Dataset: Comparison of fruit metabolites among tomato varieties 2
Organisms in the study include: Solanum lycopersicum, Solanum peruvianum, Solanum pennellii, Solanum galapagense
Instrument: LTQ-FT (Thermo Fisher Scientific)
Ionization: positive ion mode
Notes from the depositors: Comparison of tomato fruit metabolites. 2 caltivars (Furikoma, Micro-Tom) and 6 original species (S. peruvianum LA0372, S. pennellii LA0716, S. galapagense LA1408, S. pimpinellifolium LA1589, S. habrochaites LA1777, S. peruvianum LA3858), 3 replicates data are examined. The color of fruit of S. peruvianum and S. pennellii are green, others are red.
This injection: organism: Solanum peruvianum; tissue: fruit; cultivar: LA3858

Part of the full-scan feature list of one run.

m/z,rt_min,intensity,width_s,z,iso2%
611.286,30.59,3.3e4,664,-,-
810.877,30.59,1.1e4,69,-,-
207.159,30.59,1.1e4,94,-,-
143.118,30.59,8.7e3,23,-,-
378.045,30.63,5.4e3,27,-,-
469.347,30.66,8.2e3,22,-,-
382.029,30.74,1.6e4,90,-,-
758.586,30.74,5.9e3,36,-,-
1120.726,30.77,1.1e4,127,-,-
380.042,30.77,6.2e3,92,-,-
811.378,30.77,5.5e3,19,-,-
324.207,30.84,8.1e3,24,-,-
308.000,30.88,1.6e4,50,-,-
609.290,30.91,2.5e4,34,-,-
541.281,30.91,2.3e4,54,-,-
378.046,30.91,7.3e3,17,-,-
199.029,30.95,5.7e3,11,-,-
379.043,30.95,5.5e3,17,-,-
198.185,30.99,1.2e4,17,-,-
223.397,30.99,7.7e3,21,-,-
758.537,31.02,5.4e3,23,-,-
309.998,31.06,1.5e4,163,-,-
239.212,31.06,1.3e4,28,-,-
236.175,31.06,5.8e3,29,-,-
377.046,31.06,4.9e3,17,-,-
379.032,31.06,3.8e3,17,-,-
224.186,31.13,1.2e4,29,-,-
142.097,31.16,4.2e4,23,-,-
329.232,31.16,1.0e4,8,-,-
551.351,31.23,8.7e3,13,-,-
1119.684,31.23,5.1e3,15,-,-
819.411,31.23,4.9e3,19,-,-
811.382,31.27,4.8e3,20,-,-
195.088,31.30,6.9e3,23,-,-
379.032,31.34,5.7e3,14,-,-
435.250,31.37,1.5e4,77,-,-
198.185,31.37,1.1e4,32,-,-
1125.681,31.37,9.7e3,47,-,-
540.938,31.37,9.6e3,14,-,-
1101.660,31.37,6.8e3,14,-,-
